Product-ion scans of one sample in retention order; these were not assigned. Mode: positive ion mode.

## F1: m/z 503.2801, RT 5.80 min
503.284=100.0;501.300=10.8;274.184=6.8;201.107=5.9;285.175=5.6;484.252=5.6
299.166=5.5;449.768=5.5;151.145=5.4;451.923=5.3

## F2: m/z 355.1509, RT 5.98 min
355.152=100.0;353.226=3.0;336.842=2.5;171.141=2.2;202.082=2.1;270.126=2.1
145.008=1.9;296.293=1.9;313.186=1.9;331.979=1.8

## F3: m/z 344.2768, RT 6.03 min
106.049=100.0;217.206=36.7;156.104=32.4;240.231=31.6;229.037=29.5;327.261=29.5
298.309=28.8;268.226=26.6;211.234=25.9;279.183=25.9

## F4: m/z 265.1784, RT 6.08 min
265.178=100.0;252.874=41.2;263.239=41.2;109.099=37.5;219.860=36.8;249.003=35.3
249.216=35.3;263.210=34.6;131.085=33.8;91.071=33.1

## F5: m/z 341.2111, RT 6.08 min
341.212=100.0;227.170=22.0;75.949=20.9;339.224=20.9;175.145=19.8;339.154=18.7
123.114=17.2;322.722=17.2;322.175=14.2;261.994=13.8

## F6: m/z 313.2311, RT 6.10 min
313.232=100.0;149.056=13.2;150.957=13.2;187.112=13.2;167.827=12.6;253.746=11.4
311.119=11.4;311.217=11.4;209.036=11.1;311.312=11.1

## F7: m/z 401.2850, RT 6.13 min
401.288=100.0;358.145=12.6;399.361=9.9;359.131=7.7;398.333=7.2;297.303=7.1
97.905=6.8;313.281=6.5;366.725=6.3;249.147=6.2

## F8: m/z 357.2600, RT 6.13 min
357.260=100.0;355.139=25.5;114.071=18.8;290.144=14.1;299.165=14.1;332.189=13.3
287.212=12.8;355.275=12.8;288.921=12.5;135.050=11.4

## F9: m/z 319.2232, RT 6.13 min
319.228=100.0;317.202=55.0;301.206=47.0;262.233=35.8;279.240=29.2;317.335=29.2
299.196=25.8;279.200=23.8;221.119=22.5;229.200=22.5

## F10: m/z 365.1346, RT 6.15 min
365.135=100.0;118.072=9.8;312.246=8.3;327.192=8.0;175.045=7.4;230.872=7.0
363.256=7.0;168.979=6.7;330.057=6.4;105.074=6.3

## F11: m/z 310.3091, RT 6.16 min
310.305=100.0;308.217=44.5;120.880=29.5;103.953=27.2;95.082=26.0;165.049=26.0
267.190=26.0;269.185=25.4;247.253=23.7;253.942=23.7

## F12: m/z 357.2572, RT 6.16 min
107.069=100.0;300.156=88.5;299.160=56.3;355.146=51.5;300.176=44.2;292.344=37.6
300.206=34.5;248.215=33.9;289.930=32.7;275.239=30.3

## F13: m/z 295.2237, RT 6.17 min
293.209=100.0;295.222=97.9;221.115=47.7;165.059=27.0;291.684=25.4;249.276=24.9
185.159=24.4;147.120=23.3;170.088=23.3;231.220=23.3

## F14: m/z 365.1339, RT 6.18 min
365.138=100.0;363.256=81.5;317.201=71.3;227.176=57.4;363.139=54.7;105.031=44.5
225.186=40.7;274.122=40.7;238.113=39.8;334.814=39.8

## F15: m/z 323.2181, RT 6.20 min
323.217=100.0;321.231=16.1;91.054=12.7;307.216=12.7;164.969=12.2;262.245=11.7
321.200=11.7;321.159=10.6;285.285=10.1;267.258=9.1

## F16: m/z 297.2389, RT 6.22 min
295.223=100.0;297.236=100.0;281.256=83.7;295.198=48.8;95.088=40.6;239.239=39.8
135.110=37.4;149.126=36.6;143.083=35.0;247.245=35.0

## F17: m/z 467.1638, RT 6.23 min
399.179=100.0;400.177=21.4;329.233=15.5;275.260=14.6;147.118=14.3;281.256=14.0
133.082=13.7;131.083=12.8;399.217=12.8;467.163=12.2

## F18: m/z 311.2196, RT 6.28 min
311.222=100.0;273.177=28.6;309.229=23.3;309.166=19.9;273.052=18.4;309.198=18.4
165.986=17.5;309.253=17.5;225.831=16.5;305.175=16.5

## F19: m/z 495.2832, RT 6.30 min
495.285=100.0;437.186=35.1;493.255=28.1;493.314=27.3;230.123=24.7;227.201=22.5
301.204=22.1;155.101=20.8;443.216=20.8;127.040=20.3

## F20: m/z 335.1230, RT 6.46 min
335.126=100.0;295.166=56.4;296.172=17.4;251.074=10.8;319.338=10.8;313.171=10.2
105.077=10.0;293.208=10.0;333.203=9.5;333.247=9.3

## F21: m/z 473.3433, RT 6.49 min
473.344=100.0;471.306=17.1;206.165=12.2;439.723=11.8;471.275=11.8;340.162=10.4
470.936=9.6;189.120=9.4;390.170=9.4;470.800=9.4

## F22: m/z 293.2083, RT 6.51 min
293.207=100.0;157.023=37.1;291.201=34.3;224.142=29.8;95.084=28.1;158.976=28.1
213.869=28.1;278.223=27.5;203.189=25.9;173.823=24.7

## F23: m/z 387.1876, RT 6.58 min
387.190=100.0;385.297=64.8;385.162=39.5;385.230=37.6;217.123=32.1;349.183=25.3
193.071=24.7;311.016=23.5;339.928=22.8;287.154=20.4

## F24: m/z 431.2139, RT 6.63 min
431.213=100.0;429.315=8.8;226.951=6.9;428.713=6.7;387.192=6.3;243.121=5.6
297.190=5.6;325.326=5.6;380.739=5.6;392.261=5.6

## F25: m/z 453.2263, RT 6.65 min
453.225=100.0;119.867=9.1;301.038=8.7;402.260=8.6;239.094=6.8;351.202=6.8
408.267=6.4;318.176=6.2;451.273=6.2;325.226=6.0

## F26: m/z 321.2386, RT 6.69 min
321.242=100.0;319.227=84.4;273.987=13.8;283.262=11.4;298.928=11.0;310.122=10.3
209.156=9.6;235.024=9.6;261.186=9.1;153.021=8.9

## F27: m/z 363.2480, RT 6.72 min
363.250=100.0;361.225=11.7;283.122=10.3;245.139=8.5;299.131=8.2;248.146=7.6
335.255=7.5;354.866=7.3;226.957=7.0;248.742=6.2

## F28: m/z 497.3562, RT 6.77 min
271.161=100.0;495.355=30.7;272.167=27.5;495.311=27.5;497.352=27.5;271.125=25.9
358.234=21.1;380.250=21.1;226.949=19.9;151.013=19.1

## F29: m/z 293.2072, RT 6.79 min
293.208=100.0;291.233=10.6;291.187=8.8;119.088=7.3;247.203=7.3;210.154=7.0
206.966=6.3;266.141=6.3;156.019=5.5;275.240=5.5

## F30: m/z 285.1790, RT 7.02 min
285.180=100.0;207.210=13.3;243.236=12.4;225.138=11.4;223.219=10.7;269.257=10.3
223.198=10.0;283.061=10.0;119.088=9.3;283.169=9.3

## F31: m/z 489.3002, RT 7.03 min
487.360=100.0;489.305=84.2;487.796=27.4;453.289=19.1;487.295=15.6;255.230=14.4
229.113=14.2;193.091=10.9;487.110=10.7;473.261=10.3

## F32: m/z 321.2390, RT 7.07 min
321.240=100.0;319.226=38.0;266.901=5.8;211.012=5.6;298.062=5.3;319.103=5.3
319.146=4.7;222.972=4.5;171.034=4.4;267.880=4.3

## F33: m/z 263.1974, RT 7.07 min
263.197=100.0;110.969=33.1;261.127=27.1;221.151=25.8;240.997=21.2;261.218=21.2
245.189=16.6;158.801=4.0

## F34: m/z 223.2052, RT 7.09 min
223.203=100.0;205.199=67.5;136.114=27.2;123.081=25.7;205.160=25.7;149.136=23.8
135.110=23.3;121.099=21.4;152.109=21.4;143.944=18.9

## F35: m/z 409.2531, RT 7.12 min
409.253=100.0;273.184=34.9;407.178=32.3;279.164=28.1;341.174=22.9;372.177=22.9
407.294=21.9;124.943=20.8;135.117=20.3;276.156=20.3

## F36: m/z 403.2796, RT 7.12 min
403.282=100.0;400.309=26.2;401.356=16.6;337.226=14.9;241.198=13.2;384.358=12.4
326.293=12.1;341.236=11.8;401.262=11.3;150.183=11.0

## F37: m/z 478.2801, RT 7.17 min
478.279=100.0;409.166=12.1;476.294=10.0;251.198=9.4;275.699=8.0;475.331=7.7
229.218=7.4;195.098=7.2;470.476=6.9;475.241=6.9

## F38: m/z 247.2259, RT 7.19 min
229.213=100.0;230.223=26.7;103.127=14.9;145.114=14.4;231.217=13.9;211.130=13.3
171.076=11.7;118.096=11.5;187.003=10.9;203.141=10.9

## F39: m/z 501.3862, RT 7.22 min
273.180=100.0;499.378=33.0;498.359=23.0;274.184=18.2;481.357=10.5;160.191=8.9
373.202=8.9;149.131=8.8;301.228=8.8;433.121=8.8

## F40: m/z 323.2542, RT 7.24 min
323.256=100.0;321.242=66.9;162.124=14.5;180.076=14.5;308.963=12.5;82.935=12.0
265.249=12.0;305.252=11.4;239.116=11.1;261.248=11.1

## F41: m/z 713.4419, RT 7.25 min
713.441=100.0;711.395=19.0;281.249=18.0;678.778=13.2;692.930=11.9;631.386=9.8
655.365=8.6;678.426=8.6;673.376=8.4;710.388=8.3

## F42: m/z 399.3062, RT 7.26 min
399.308=100.0;397.276=30.3;397.199=20.9;380.386=19.0;181.087=11.7;290.232=11.0
379.202=10.8;361.155=9.4;361.182=9.2;264.141=8.9

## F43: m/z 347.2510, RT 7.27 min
345.231=100.0;84.957=84.7;280.239=56.5;154.091=54.1;345.200=48.2;345.152=45.9
247.222=44.7;339.060=42.3;301.225=37.7;339.122=29.4

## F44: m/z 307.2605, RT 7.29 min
305.165=100.0;261.226=94.6;109.099=92.8;153.129=92.8;135.117=91.0;131.085=89.3
243.217=82.1;212.767=78.5;232.915=71.4;159.120=69.6

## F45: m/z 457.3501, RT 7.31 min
457.353=100.0;455.752=43.8;396.327=33.8;281.303=32.5;426.322=26.3;389.259=25.6
398.323=25.0;397.338=22.5;454.389=22.5;301.256=21.9

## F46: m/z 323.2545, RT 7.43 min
321.239=100.0;323.255=90.8;277.219=6.4;233.812=4.5;321.147=4.3;218.219=3.8
320.858=3.8;259.901=3.6;95.979=3.5;102.990=3.5

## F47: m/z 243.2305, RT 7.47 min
243.227=100.0;117.095=37.3;202.184=31.4;131.106=29.4;169.147=28.8;173.149=28.8
227.086=28.1;129.092=24.2;170.192=22.2;211.029=20.3

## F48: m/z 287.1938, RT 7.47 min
287.194=100.0;269.178=17.7;240.200=16.0;239.177=15.4;243.228=15.4;205.189=15.0
226.217=14.7;244.235=14.3;285.185=14.0;165.159=13.6

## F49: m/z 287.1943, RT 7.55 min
287.196=100.0;244.233=21.7;244.274=17.1;226.235=16.8;167.147=16.1;129.844=15.4
143.105=14.3;140.153=14.0;179.028=13.6;243.242=12.6

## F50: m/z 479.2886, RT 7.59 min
479.288=100.0;200.050=5.2;181.170=5.1;283.261=5.0;456.997=4.8;476.408=4.3
262.071=4.1;387.059=3.9;369.302=3.8;367.289=3.7

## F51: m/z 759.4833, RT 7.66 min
759.484=100.0;504.237=8.0;196.879=7.3;479.245=6.4;722.466=5.5;503.239=5.4
751.463=5.4;325.208=4.9;319.964=4.8;755.537=4.8

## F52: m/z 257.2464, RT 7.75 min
149.132=100.0;97.102=88.6;181.151=80.4;101.070=77.0;125.129=75.4;95.088=72.1
103.072=72.1;117.092=70.5;125.096=70.5;171.138=70.5

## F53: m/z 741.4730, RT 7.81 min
741.476=100.0;400.833=13.3;739.275=11.8;738.978=11.6;347.257=11.1;628.478=11.1
672.425=10.6;381.305=10.1;411.373=9.4;426.289=9.2

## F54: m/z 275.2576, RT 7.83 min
257.248=100.0;258.251=37.8;275.258=23.9;257.114=14.2;195.975=13.7;131.108=13.2
143.853=12.7;163.152=12.4;259.258=12.4;113.065=11.7

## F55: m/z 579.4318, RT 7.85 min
579.434=100.0;301.211=86.5;437.306=29.9;575.876=19.6;300.828=19.3;245.307=18.7
286.811=17.7;561.415=17.0;250.182=16.7;260.267=15.8

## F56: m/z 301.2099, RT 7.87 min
301.211=100.0;258.250=22.4;239.137=11.4;123.120=11.2;257.188=11.0;257.259=10.4
171.120=9.3;239.234=9.1;131.103=8.9;235.138=8.9

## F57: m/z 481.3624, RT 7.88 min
481.368=100.0;479.348=26.9;251.193=20.5;369.207=18.6;245.226=17.8;367.217=17.8
414.314=17.8;478.284=15.5;479.242=15.5;301.215=14.0

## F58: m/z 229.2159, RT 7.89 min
202.179=100.0;201.188=89.4;119.090=54.2;131.103=51.1;110.936=50.0;186.986=46.8
155.205=43.6;195.134=43.6;158.963=40.4;117.088=39.4

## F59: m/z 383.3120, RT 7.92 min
383.313=100.0;338.343=15.1;339.341=8.6;240.086=5.8;345.207=5.4;381.301=5.0
339.283=4.5;296.984=4.4;174.096=4.2;149.131=4.1

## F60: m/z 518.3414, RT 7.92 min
518.340=100.0;515.388=27.4;516.391=20.7;448.296=15.5;515.870=13.6;361.265=13.3
497.964=13.3;418.411=12.2;243.928=11.7;515.310=11.7

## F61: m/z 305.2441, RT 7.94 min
305.244=100.0;175.045=28.7;257.194=23.5;198.202=22.6;194.146=20.4;149.100=20.0
303.228=18.3;261.260=17.0;277.954=14.3;284.020=12.2

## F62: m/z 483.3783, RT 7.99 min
483.378=100.0;481.364=81.6;463.385=8.7;472.807=8.0;215.762=7.2;406.472=7.2
301.211=7.1;313.662=7.1;346.192=7.1;481.257=7.1

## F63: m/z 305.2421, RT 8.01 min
305.246=100.0;214.122=26.0;154.878=23.4;213.075=23.4;210.154=22.7;75.919=22.1
202.076=22.1;303.190=21.4;235.138=20.1;238.083=18.2

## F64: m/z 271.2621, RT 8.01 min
271.260=100.0;246.872=46.5;109.102=45.0;187.169=41.9;166.132=37.2;269.259=36.4
103.075=35.7;115.104=35.7;195.182=33.3;101.060=32.6

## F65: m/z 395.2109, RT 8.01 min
393.296=100.0;327.225=96.4;393.212=60.0;115.985=30.3;395.214=27.9;321.900=26.7
331.306=22.4;374.211=21.2;270.955=20.0;272.086=20.0

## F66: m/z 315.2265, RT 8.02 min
315.226=100.0;272.266=18.8;271.725=9.1;141.088=8.3;167.170=8.3;264.177=7.7
153.127=7.5;148.056=7.2;279.114=6.9;237.834=6.8

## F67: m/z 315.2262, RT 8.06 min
315.226=100.0;123.118=9.4;157.165=8.0;110.036=7.7;277.215=7.3;76.101=7.0
272.125=7.0;272.274=6.5;254.256=6.3;313.358=5.6

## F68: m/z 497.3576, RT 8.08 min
497.359=100.0;381.273=50.1;439.319=27.1;466.310=26.9;382.280=15.2;395.292=13.1
362.941=12.5;226.949=12.3;466.817=9.9;229.791=8.4

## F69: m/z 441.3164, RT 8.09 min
441.318=100.0;117.090=26.4;271.312=26.4;423.381=25.9;121.108=25.3;397.398=25.3
183.115=24.7;241.956=24.7;299.163=24.7;247.849=24.1

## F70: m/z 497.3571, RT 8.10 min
497.360=100.0;381.276=50.0;439.321=30.2;226.950=27.5;466.817=18.6;294.942=16.0
457.133=14.4;382.287=13.6;355.258=13.4;142.938=13.0

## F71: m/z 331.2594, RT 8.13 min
331.261=100.0;147.079=29.2;152.113=28.6;180.121=27.2;263.083=24.5;329.146=24.5
329.171=23.1;329.121=22.4;245.887=21.8;329.236=21.1

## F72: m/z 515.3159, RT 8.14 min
515.318=100.0;513.356=38.9;355.256=24.4;187.158=15.7;225.113=13.4;415.306=13.4
382.265=13.2;499.151=13.2;183.106=11.8;206.763=11.8

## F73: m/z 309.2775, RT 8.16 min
291.271=100.0;271.262=66.6;91.058=65.5;273.252=64.3;258.859=59.8;247.125=55.2
227.903=54.0;149.136=48.3;307.199=48.3;249.260=47.1

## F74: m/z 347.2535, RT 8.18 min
347.254=100.0;208.854=19.0;313.831=18.7;146.976=16.8;270.260=14.9;345.152=14.0
306.254=12.7;278.210=9.5;121.955=7.9;303.717=7.9

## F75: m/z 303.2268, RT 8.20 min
303.226=100.0;301.211=50.8;301.294=38.9;265.223=37.3;285.266=33.3;244.134=30.2
265.145=22.2;280.799=4.8

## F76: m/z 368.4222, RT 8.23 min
368.425=100.0;329.246=14.7;224.076=11.8;260.229=10.8;340.950=10.5;301.211=9.6
303.228=9.6;299.197=9.3;351.750=8.6;351.317=8.1

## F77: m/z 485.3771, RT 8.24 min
485.380=100.0;136.091=6.2;214.151=6.2;290.238=6.0;410.091=5.6;427.284=5.5
452.291=5.4;134.978=5.2;448.983=4.9;451.792=4.9

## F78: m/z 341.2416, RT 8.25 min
341.246=100.0;273.207=21.6;317.991=20.7;339.162=20.3;339.244=19.4;299.163=15.9
277.248=14.7;338.082=9.5

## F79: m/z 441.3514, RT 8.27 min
441.356=100.0;376.309=24.1;375.279=23.6;439.336=23.1;329.233=22.7;439.202=21.3
438.506=19.9;306.899=19.0;413.734=17.1;169.028=16.7

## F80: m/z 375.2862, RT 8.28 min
375.290=100.0;372.338=17.0;339.243=15.2;373.283=14.1;335.146=13.0;182.784=12.3
373.726=11.6;142.938=10.9;329.244=9.1;290.920=6.2

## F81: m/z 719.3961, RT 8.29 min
719.398=100.0;599.452=16.5;659.509=10.8;677.406=10.5;162.951=10.3;716.468=9.9
595.698=9.4;697.749=9.4;185.138=8.3;391.174=7.9

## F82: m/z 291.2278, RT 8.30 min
291.224=100.0;226.951=33.8;231.875=23.7;231.069=19.4;289.135=19.4

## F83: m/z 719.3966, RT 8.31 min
719.399=100.0;599.451=21.2;697.743=8.0;226.952=7.1;214.143=7.0;600.502=7.0
686.953=7.0;717.645=7.0;243.171=6.8;158.962=6.7

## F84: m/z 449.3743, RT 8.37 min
449.375=100.0;289.046=22.9;380.269=21.9;405.341=20.9;447.445=20.9;403.220=17.6
379.259=16.7;447.349=16.7;427.774=16.2;313.109=15.7

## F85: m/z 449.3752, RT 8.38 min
449.375=100.0;381.299=32.5;447.289=32.5;178.988=25.0;106.948=17.5;315.201=17.5
408.786=17.5;447.374=17.1;360.229=16.7;371.152=15.8

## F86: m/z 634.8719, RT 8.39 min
362.929=100.0;631.376=54.8;548.461=48.7;632.142=44.3;226.953=41.7;430.906=39.1
564.333=39.1;364.936=35.6;187.093=33.9;393.180=33.9

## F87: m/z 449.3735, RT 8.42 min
449.372=100.0;447.355=17.9;261.025=14.5;447.319=13.7;381.118=13.4;349.275=12.3
283.268=11.7;351.243=11.5;379.325=10.9;248.099=9.8

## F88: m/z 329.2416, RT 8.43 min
329.243=100.0;268.266=12.2;279.306=9.3;327.230=9.3;310.273=8.6;269.270=8.0
163.149=7.5;304.310=7.2;113.059=6.8;294.728=6.8

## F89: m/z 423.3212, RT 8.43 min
423.324=100.0;217.200=21.7;119.084=19.9;409.398=19.9;341.180=19.5;170.988=18.1
420.873=16.8;130.137=16.4;194.126=16.4;421.216=16.4

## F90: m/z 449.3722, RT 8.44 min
449.375=100.0;447.338=35.8;226.950=23.1;242.938=22.8;307.806=21.3;337.274=18.3
351.959=17.5;255.234=17.2;415.258=16.4;162.999=16.0

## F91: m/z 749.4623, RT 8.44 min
749.457=100.0;141.902=13.2;742.629=12.5;738.480=11.8;725.449=11.6;747.495=11.6
231.153=11.1;719.068=10.6;329.247=10.4;746.978=10.2

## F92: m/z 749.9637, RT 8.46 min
749.974=100.0;376.779=26.5;726.828=22.3;708.079=20.6;227.194=18.5;747.954=17.6
714.597=17.2;613.096=16.0;747.510=16.0;680.506=15.1

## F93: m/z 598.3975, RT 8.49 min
598.393=100.0;596.367=34.2;596.420=29.7;283.248=29.1;294.943=28.5;370.228=28.5
463.362=28.5;226.948=27.9;538.355=27.2;271.167=25.3

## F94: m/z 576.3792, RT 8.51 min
576.382=100.0;574.466=53.9;411.772=47.9;573.396=44.4;164.923=41.9;184.888=41.9
572.941=41.9;574.385=40.2;573.546=39.3;430.915=38.5

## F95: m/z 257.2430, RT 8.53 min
229.214=100.0;230.217=32.3;257.246=21.8;116.926=18.3;149.131=16.3;177.134=16.3
191.220=15.2;98.087=14.0;247.222=13.2;162.129=12.8

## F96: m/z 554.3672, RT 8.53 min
554.369=100.0;524.860=49.1;524.356=35.3;120.974=17.1;538.369=15.2;502.875=14.5
223.841=13.8;277.145=13.4;523.347=13.4;525.357=13.4

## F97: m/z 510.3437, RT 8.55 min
510.346=100.0;298.166=19.3;355.264=16.8;272.201=16.2;214.157=15.9;429.269=13.1
349.254=12.9;370.260=12.9;312.240=12.6;507.874=12.0

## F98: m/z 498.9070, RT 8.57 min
226.949=100.0;362.923=52.4;263.162=34.0;294.938=26.2;399.269=23.8;496.308=21.7
430.919=18.4;243.236=17.6;440.308=17.6;117.092=17.2

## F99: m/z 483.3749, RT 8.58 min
483.377=100.0;481.357=43.4;477.340=41.9;345.237=36.4;282.078=34.1;91.995=32.6
347.363=31.8;240.234=31.0;249.232=31.0;413.326=30.2

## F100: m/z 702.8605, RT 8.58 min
430.913=100.0;362.922=66.8;158.963=59.8;226.947=45.6;636.516=44.4;566.898=42.6
678.420=38.5;634.880=37.9;201.782=26.0;682.756=26.0

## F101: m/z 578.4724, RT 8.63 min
578.474=100.0;163.078=18.8;322.822=16.2;421.302=15.8;546.360=15.8;95.088=15.4
481.960=14.3;575.517=14.3;369.344=12.5;571.361=12.5

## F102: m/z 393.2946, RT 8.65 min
393.296=100.0;149.023=40.6;167.036=31.2;150.028=15.4;301.273=14.1;391.264=13.1
280.149=12.8;354.870=12.8;327.232=11.5;324.128=10.8

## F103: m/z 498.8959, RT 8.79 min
226.951=100.0;497.363=26.1;362.928=20.1;355.253=14.6;431.920=9.9;165.089=9.7
209.131=7.8;287.202=7.1;496.814=7.1;111.020=6.9

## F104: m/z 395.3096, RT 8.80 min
395.314=100.0;132.983=20.8;243.068=18.5;194.088=17.5;313.172=16.6;185.853=16.1
393.184=15.6;393.306=11.8;393.357=4.7

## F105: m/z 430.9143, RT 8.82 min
226.954=100.0;429.375=21.2;135.056=15.4;105.066=13.3;227.957=12.5;158.970=11.4
317.225=11.1;331.264=9.6;362.919=9.6;428.321=8.8

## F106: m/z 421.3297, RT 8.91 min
421.330=100.0;419.303=7.4;216.939=6.9;122.036=6.8;216.913=6.2;271.840=6.1
295.881=5.8;300.790=5.6;417.980=5.3;419.348=4.6

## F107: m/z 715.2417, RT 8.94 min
164.917=100.0;300.895=88.5;648.262=86.3;647.251=85.8;715.233=68.3;301.891=47.5
142.940=39.9;702.651=33.9;226.953=33.3;712.981=32.8

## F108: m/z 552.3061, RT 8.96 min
142.937=100.0;511.282=94.6;512.283=45.8;513.288=11.9;144.939=10.8;532.351=9.4
93.117=7.6;119.086=6.4;471.686=6.4;510.910=6.2

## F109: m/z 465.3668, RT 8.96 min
465.368=100.0;463.354=17.3;438.406=15.3;435.701=13.6;299.283=13.3;463.256=13.3
226.954=12.3;378.667=12.3;451.957=12.3;444.285=12.0

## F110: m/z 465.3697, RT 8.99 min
465.369=100.0;463.359=10.8;326.926=5.1;327.214=5.0;328.273=5.0;365.043=4.3
90.976=4.2;401.304=4.0;463.269=3.9;328.681=3.8

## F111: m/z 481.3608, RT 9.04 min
365.283=100.0;481.356=75.9;446.800=46.6;423.319=42.8;348.216=36.1;301.214=33.1
443.307=32.3;339.917=31.6;379.286=31.6;433.315=30.1

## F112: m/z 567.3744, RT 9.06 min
430.913=100.0;362.924=86.4;567.370=56.1;362.955=33.9;294.936=29.2;226.950=27.6
498.910=24.1;246.953=21.4;285.262=19.8;565.304=19.1

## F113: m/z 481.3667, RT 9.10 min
481.361=100.0;423.331=57.1;365.268=31.5;365.294=28.1;200.960=25.6;226.948=24.1
366.290=21.7;442.316=20.2;341.268=19.2;392.031=17.7

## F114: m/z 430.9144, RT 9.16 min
226.952=100.0;158.963=15.4;227.951=14.6;294.933=11.1;121.034=8.4;320.869=7.9
429.188=7.7;181.929=7.2;244.961=7.2;429.311=7.2

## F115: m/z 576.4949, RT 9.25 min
576.494=100.0;573.448=10.7;551.349=9.7;362.833=9.0;569.617=8.6;539.316=8.3
574.539=8.1;123.919=7.9;501.684=7.9;573.528=7.9

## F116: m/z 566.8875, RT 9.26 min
362.924=100.0;226.952=60.9;294.941=40.4;430.915=36.0;532.364=18.9;431.015=18.6
298.928=18.0;150.019=17.7;295.939=15.8;227.948=15.5

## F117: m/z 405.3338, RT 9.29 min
405.329=100.0;235.097=24.2;323.816=19.0;359.145=19.0;360.331=18.7;153.045=16.7
403.231=15.9;403.311=15.9;222.966=15.5;283.021=14.7

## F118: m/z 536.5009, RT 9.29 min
536.499=100.0;123.111=64.8;518.509=58.3;290.024=54.9;263.229=48.3;533.332=42.8
533.440=42.8;475.310=40.6;534.377=40.6;466.328=39.6

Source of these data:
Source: Homo sapiens
Acquired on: maXis
Study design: Skin swab samples were collected from 17 facial spots of one volunteer every day for 10 days to map the skin surface chemistry over time. Beauty products used by the subject were also analysed to relate skin molecules to product exposure.
Preparation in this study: Skin swabs extracted in 50% ethanol, analysed by LC-MS/MS on a Bruker maXis qTOF.
Time: day 10
Material: facial skin swab
Study: 3D molecular analysis of skin surface Time Course -man-Face. MS/MS Data
Accession: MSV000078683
